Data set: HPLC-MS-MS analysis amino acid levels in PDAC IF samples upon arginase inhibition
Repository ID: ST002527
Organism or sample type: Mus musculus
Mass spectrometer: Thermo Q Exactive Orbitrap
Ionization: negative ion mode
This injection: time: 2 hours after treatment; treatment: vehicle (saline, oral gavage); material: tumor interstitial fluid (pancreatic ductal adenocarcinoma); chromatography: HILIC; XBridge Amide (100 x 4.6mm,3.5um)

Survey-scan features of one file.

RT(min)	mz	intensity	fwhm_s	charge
3.91	236.9714	3.6e4	9	-
3.91	109.0408	3.4e4	10	-
3.91	219.1391	3.3e4	8	-
3.94	331.2050	2.5e5	14	1
3.94	281.2126	2.3e5	10	1
3.94	417.1562	1.7e5	10	-
3.94	303.1733	1.5e5	9	-
3.94	255.1975	7.6e4	25	-
3.94	253.0508	7.1e4	15	-
3.94	477.1765	7.1e4	14	-
3.94	361.1878	4.6e4	6	-
3.94	315.1001	4.0e4	11	-
3.94	173.9869	3.7e4	7	-
3.96	123.0453	5.7e5	15	-
3.96	291.1453	1.4e5	15	-
3.96	336.2268	1.2e5	17	-
3.96	257.1760	1.1e5	14	-
3.96	207.1393	5.1e4	11	-
3.99	447.1350	6.2e5	9	1
3.99	315.1734	1.6e5	9	-
3.99	89.0235	1.1e5	13	-
3.99	120.9013	9.6e4	12	-
3.99	453.1326	7.5e4	12	-
3.99	174.0562	7.2e4	10	-
3.99	379.2156	6.3e4	6	-
3.99	337.1690	6.1e4	7	-
3.99	317.1707	5.6e4	6	-
3.99	217.0172	5.5e4	9	-
3.99	157.8721	5.1e4	6	-
3.99	154.0578	4.8e4	13	-
3.99	119.0254	4.5e4	84	-
3.99	126.0562	3.8e4	15	-
4.01	171.1393	7.2e5	9	1
4.01	118.0412	5.0e5	9	-
4.01	361.2391	4.3e5	10	1
4.01	277.1577	3.0e5	9	1
4.01	116.9072	2.7e5	15	-
4.01	191.0464	2.5e5	10	-
4.01	118.9042	2.3e5	15	-
4.01	162.8942	2.3e5	13	-
4.01	160.8971	2.1e5	13	-
4.01	339.1585	1.2e5	6	-
4.01	468.9319	9.3e4	6	-
4.01	323.1848	8.5e4	6	-
4.01	397.2160	6.1e4	7	-
4.01	154.0512	5.9e4	18	-
4.04	265.1810	4.4e5	13	1
4.04	193.1236	3.6e5	7	-
4.04	293.1760	3.5e5	7	-
4.04	359.2235	3.0e5	16	1
4.04	337.1428	2.4e5	9	-
4.04	360.7150	2.1e5	7	-
4.04	279.1241	1.9e5	9	-
4.04	362.7147	1.8e5	9	-
4.04	479.3377	1.7e5	6	-
4.04	183.1393	1.5e5	10	-
4.04	149.1337	1.4e5	9	-
4.04	481.3540	1.3e5	6	-
4.04	209.1185	1.3e5	10	-
4.04	269.1394	1.0e5	11	-
4.04	146.9085	9.9e4	10	-
4.04	164.8912	7.0e4	12	-
4.04	222.0232	6.5e4	7	-
4.04	105.9605	3.5e4	14	-
4.06	275.1420	7.1e5	7	-
4.06	162.0562	4.9e5	7	-
4.06	163.1130	2.6e5	7	-
4.06	277.1393	2.5e5	6	-
4.06	321.1685	1.5e5	7	-
4.06	347.1998	1.4e5	10	-
4.06	377.2005	1.1e5	9	-
4.06	429.3013	9.6e4	10	-
4.06	375.2183	9.4e4	11	-
4.06	229.1808	9.1e4	9	-
4.06	263.1656	9.0e4	8	-
4.06	185.0280	6.0e4	11	-
4.06	395.1998	4.7e4	6	-
4.06	89.0440	4.6e4	184	-
4.06	195.0666	4.5e4	14	-
4.06	207.1028	4.5e4	6	-
4.06	203.0022	4.0e4	21	-
4.08	335.2232	6.1e5	19	-
4.08	248.0801	5.9e5	7	2
4.08	136.8918	5.0e5	7	-
4.08	155.1080	3.3e5	8	-
4.08	157.0871	3.0e5	8	-
4.08	313.2386	3.0e5	7	-
4.08	236.0786	2.3e5	7	-
4.08	135.8949	1.8e5	4	-
4.08	167.1079	1.7e5	8	-
4.08	227.1657	1.6e5	8	-
4.08	371.1997	1.2e5	16	-
4.08	309.2076	1.1e5	10	-
4.08	315.1970	1.1e5	10	-
4.08	379.2492	1.0e5	14	-
4.08	481.1878	9.5e4	7	-
4.08	188.1117	8.0e4	6	-
4.08	497.1678	7.8e4	6	-
4.08	147.1180	7.6e4	7	-
4.08	225.0076	6.6e4	7	-
